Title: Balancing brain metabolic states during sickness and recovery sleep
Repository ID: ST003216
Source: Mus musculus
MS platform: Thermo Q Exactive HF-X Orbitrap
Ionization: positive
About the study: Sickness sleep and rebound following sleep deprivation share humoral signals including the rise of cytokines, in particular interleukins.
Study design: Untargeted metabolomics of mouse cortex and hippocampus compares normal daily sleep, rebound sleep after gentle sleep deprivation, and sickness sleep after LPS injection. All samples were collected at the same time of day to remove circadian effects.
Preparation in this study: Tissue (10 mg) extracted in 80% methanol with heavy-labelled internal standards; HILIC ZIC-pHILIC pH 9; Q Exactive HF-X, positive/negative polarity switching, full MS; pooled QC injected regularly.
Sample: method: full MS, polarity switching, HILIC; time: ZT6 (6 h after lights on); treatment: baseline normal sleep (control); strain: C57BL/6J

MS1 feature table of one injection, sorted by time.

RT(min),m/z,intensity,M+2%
17.30,124.097,2.6e6,-
17.30,728.806,6.6e5,-
17.30,545.925,1.8e5,-
17.30,188.164,1.1e5,-
17.33,464.142,3.3e5,-
17.33,705.866,1.9e5,-
17.35,158.961,2.7e6,-
17.35,354.939,1.1e6,-
17.35,352.947,3.5e5,-
17.35,163.039,1.4e5,-
17.37,177.974,9.6e5,-
17.37,193.993,2.9e5,-
17.39,132.102,2.2e6,-
17.39,212.089,4.7e5,-
17.39,212.090,4.4e5,-
17.39,352.923,4.0e5,-
17.45,215.094,2.2e5,-
17.46,158.961,2.8e6,-
17.46,176.967,7.3e5,-
17.46,352.923,4.1e5,-
17.46,174.112,1.3e5,-
17.48,98.984,1.3e6,-
17.48,530.903,3.8e5,-
17.50,239.967,1.8e5,-
17.50,143.070,1.4e5,-
17.52,147.101,1.3e5,-
17.54,122.081,2.5e6,-
17.54,176.951,4.8e5,-
17.56,124.097,2.7e6,-
17.56,86.060,1.2e6,-
17.56,706.867,1.8e5,-
17.56,584.818,1.2e5,-
17.58,352.947,3.5e5,-
17.60,95.997,1.7e5,-
17.60,215.094,1.7e5,-
17.60,253.180,1.1e5,-
17.61,135.102,2.8e6,-
17.63,212.102,3.3e5,-
17.63,133.086,1.3e5,-
17.65,369.961,1.1e6,-
17.67,152.128,1.7e6,-
17.69,353.938,1.2e6,-
17.69,176.967,7.8e5,-
17.69,280.993,5.2e5,-
17.69,904.771,4.7e5,-
17.69,352.987,2.4e5,-
17.69,95.996,1.7e5,-
17.69,109.076,1.2e5,-
17.69,155.143,1.2e5,-
17.73,176.952,5.6e5,-
17.75,552.844,1.8e6,-
17.77,124.097,2.7e6,-
17.77,115.075,1.1e6,-
17.77,129.091,1.0e6,-
17.77,124.087,9.4e5,-
17.77,212.089,4.4e5,-
17.77,119.085,2.9e5,-
17.77,345.071,1.5e5,-
17.77,83.085,1.2e5,-
17.78,176.967,7.7e5,-
17.78,193.993,3.0e5,-
17.80,712.848,1.8e5,-
17.82,176.990,5.7e5,-
17.82,219.001,1.4e5,-
17.82,187.133,1.2e5,-
17.84,176.974,2.1e6,-
17.84,212.098,1.4e6,-
17.84,176.967,8.5e5,-
17.86,352.883,2.4e5,-
17.88,194.982,2.1e5,-
17.88,212.106,1.2e5,-
17.90,176.976,7.0e5,-
17.90,176.967,6.7e5,-
17.92,147.080,1.2e5,-
17.93,135.101,2.9e6,-
17.97,122.081,2.5e6,-
17.97,98.984,1.2e6,-
17.97,72.081,1.2e5,-
17.99,136.022,1.5e6,-
17.99,129.127,3.2e5,-
17.99,85.065,1.5e5,-
17.99,141.127,1.1e5,-
18.01,95.996,1.5e5,-
18.03,217.107,3.0e6,-
18.03,135.101,2.9e6,-
18.03,529.902,4.1e5,-
18.03,214.102,1.1e5,-
18.05,98.984,1.2e6,-
18.05,146.118,1.8e5,-
18.07,158.961,2.9e6,-
18.07,550.868,5.9e5,-
18.07,360.920,2.0e5,-
18.07,95.049,1.5e5,-
18.08,536.884,5.0e5,-
18.08,510.888,1.7e5,-
18.08,176.980,1.4e5,-
18.08,164.164,1.2e5,-
18.10,371.101,1.6e5,-
18.10,726.831,1.3e5,-
18.14,535.888,1.7e5,-
